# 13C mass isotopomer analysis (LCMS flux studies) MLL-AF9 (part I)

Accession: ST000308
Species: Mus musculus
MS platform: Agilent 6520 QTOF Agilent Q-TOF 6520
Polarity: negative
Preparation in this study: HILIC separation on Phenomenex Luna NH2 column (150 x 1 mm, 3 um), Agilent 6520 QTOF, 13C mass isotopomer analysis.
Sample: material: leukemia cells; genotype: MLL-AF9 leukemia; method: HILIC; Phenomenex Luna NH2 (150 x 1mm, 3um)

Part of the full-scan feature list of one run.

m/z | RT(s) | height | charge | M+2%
758.514 | 196 | 1.7e3 | - | -
803.470 | 196 | 1.4e3 | - | -
329.092 | 196 | 1.4e3 | - | -
199.167 | 196 | 1.3e3 | - | -
360.122 | 196 | 1.3e3 | - | -
569.367 | 196 | 1.3e3 | - | -
691.452 | 197 | 3.8e3 | - | -
365.257 | 197 | 3.1e3 | - | -
383.349 | 197 | 3.1e3 | 1 | -
694.470 | 197 | 1.9e3 | - | -
402.323 | 197 | 1.5e3 | - | -
395.093 | 197 | 1.3e3 | - | -
467.319 | 198 | 4.4e3 | 1 | 18
280.051 | 198 | 2.5e3 | - | -
661.397 | 198 | 2.2e3 | - | -
792.555 | 198 | 1.9e3 | - | -
778.523 | 198 | 1.5e3 | - | -
351.219 | 199 | 4.0e3 | 1 | -
121.029 | 199 | 3.8e3 | - | -
261.252 | 199 | 3.0e3 | 1 | -
407.155 | 199 | 2.1e3 | - | -
260.248 | 199 | 1.7e3 | - | -
665.440 | 199 | 1.5e3 | - | -
754.533 | 199 | 1.3e3 | - | -
829.482 | 199 | 1.2e3 | - | -
263.259 | 200 | 1.4e3 | - | -
765.398 | 200 | 1.2e3 | - | -
293.184 | 200 | 1.2e3 | - | -
259.245 | 201 | 3.8e3 | - | -
997.017 | 201 | 3.1e3 | - | -
279.160 | 201 | 3.1e3 | - | -
403.311 | 201 | 2.8e3 | - | -
768.547 | 202 | 4.8e3 | - | -
195.137 | 202 | 1.5e3 | - | -
278.054 | 203 | 4.6e3 | - | -
735.522 | 203 | 4.3e3 | - | -
134.046 | 203 | 3.3e3 | - | -
239.128 | 203 | 3.1e3 | - | -
888.536 | 203 | 1.6e3 | 1 | -
425.361 | 203 | 1.3e3 | - | -
